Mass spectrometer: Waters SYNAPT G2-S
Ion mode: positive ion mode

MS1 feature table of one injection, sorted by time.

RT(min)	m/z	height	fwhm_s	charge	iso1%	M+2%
4.47	338.100	3.4e2	4	-	-	-
4.49	390.121	4.4e3	4	1	28	-
4.49	197.063	1.8e3	5	1	16	-
4.49	395.076	1.8e3	5	-	-	-
4.49	364.141	1.6e3	8	1	27	-
4.49	396.110	1.1e3	6	-	-	-
4.49	188.107	1.1e3	5	-	-	-
4.49	433.126	8.0e2	4	-	-	-
4.49	121.064	7.4e2	6	-	-	-
4.49	351.017	5.1e2	23	-	-	-
4.49	334.166	4.3e2	7	-	-	-
4.49	372.969	4.1e2	20	-	-	-
4.49	237.113	3.3e2	8	-	-	-
4.51	304.115	9.7e2	4	-	-	-
4.51	123.044	7.9e2	5	-	-	-
4.51	163.039	5.3e2	5	-	-	-
4.51	195.102	3.8e2	5	-	-	-
4.51	226.106	3.0e2	8	-	-	-
4.51	236.128	3.0e2	8	-	-	-
4.52	345.188	5.5e2	13	-	-	-
4.52	293.137	4.6e2	12	-	-	-
4.54	353.065	9.2e2	5	-	-	-
4.54	265.154	4.2e2	5	-	-	-
4.54	379.170	4.2e2	5	-	-	-
4.56	232.182	1.1e3	6	-	-	-
4.56	276.169	8.8e2	5	-	-	-
4.56	194.118	4.9e2	10	-	-	-
4.56	409.022	3.4e2	25	-	-	-
4.56	297.167	3.1e2	9	-	-	-
4.58	406.186	2.3e3	5	1	16	-
4.58	390.154	5.3e2	5	-	-	-
4.58	244.153	3.1e2	10	-	-	-
4.60	226.144	2.2e3	6	1	17	-
4.60	266.136	1.4e3	8	1	23	-
4.60	294.130	6.6e2	7	-	-	-
4.60	232.989	4.4e2	7	-	-	-
4.60	209.116	3.3e2	8	-	-	-
4.60	297.171	3.3e2	8	-	-	-
4.60	177.948	3.0e2	38	-	-	-
4.62	150.091	2.2e3	5	-	-	-
4.64	285.076	1.8e3	5	-	-	-
4.64	177.164	4.7e2	4	-	-	-
4.66	256.155	4.6e2	4	-	-	-
4.67	193.159	1.0e3	5	-	-	-
4.67	175.148	7.6e2	5	-	-	-
4.67	409.182	7.4e2	5	-	-	-
4.67	123.116	3.5e2	6	-	-	-
4.69	200.128	3.2e3	6	1	21	-
4.69	399.162	1.2e3	6	-	-	-
4.69	201.149	1.1e3	5	-	-	-
4.69	467.094	1.1e3	6	1	37	-
4.69	314.139	7.9e2	5	-	-	-
4.69	165.127	7.3e2	5	-	-	-
4.69	222.109	7.1e2	7	-	-	-
4.69	125.096	7.0e2	9	-	-	-
4.69	147.117	5.8e2	5	-	-	-
4.69	233.152	5.2e2	5	-	-	-
4.69	298.106	4.0e2	9	-	-	-
4.69	425.154	3.5e2	4	-	-	-
4.69	154.123	3.2e2	8	-	-	-
4.71	192.048	1.3e3	5	1	19	-
4.71	447.091	6.8e2	8	-	-	-
4.71	304.115	6.0e2	6	-	-	-
4.71	261.123	4.0e2	5	-	-	-
4.72	278.084	6.5e2	4	-	-	-
4.74	451.123	7.6e2	6	-	-	-
4.74	260.074	7.5e2	5	-	-	-
4.74	323.183	6.5e2	5	-	-	-
4.74	287.055	6.1e2	4	-	-	-
4.74	251.138	4.5e2	4	-	-	-
4.76	327.123	1.6e3	5	-	-	-
4.76	239.060	1.4e3	5	-	-	-
4.76	223.094	8.7e2	5	-	-	-
4.76	275.091	7.1e2	7	1	19	-
4.76	397.125	7.0e2	5	-	-	-
4.76	285.112	6.8e2	5	-	-	-
4.76	249.147	5.7e2	7	-	-	-
4.76	253.155	4.8e2	7	-	-	-
4.76	345.133	4.4e2	5	-	-	-
4.76	337.027	3.1e2	4	-	-	-
4.76	159.117	2.9e2	9	-	-	-
4.78	396.240	3.3e2	12	-	-	-
4.79	238.075	4.6e2	6	-	-	-
4.79	377.000	3.7e2	24	-	-	-
4.81	267.157	7.2e2	7	-	-	-
4.81	269.136	3.8e2	9	-	-	-
4.81	139.039	3.4e2	26	-	-	-
4.83	149.060	1.1e3	7	-	-	-
4.83	286.201	8.6e2	6	-	-	-
4.83	113.964	4.4e2	20	-	-	-
4.84	295.152	4.1e2	7	-	-	-
4.87	205.121	3.9e2	7	-	-	-
4.87	267.135	3.8e2	6	-	-	-
4.87	433.114	3.2e2	6	-	-	-
4.87	799.178	3.0e2	11	-	-	-
4.87	259.096	3.0e2	18	-	-	-
4.89	473.230	1.3e3	6	1	26	-
4.89	289.107	4.6e2	6	-	-	-
4.89	393.189	3.6e2	13	-	-	-
4.89	482.163	2.9e2	5	-	-	-
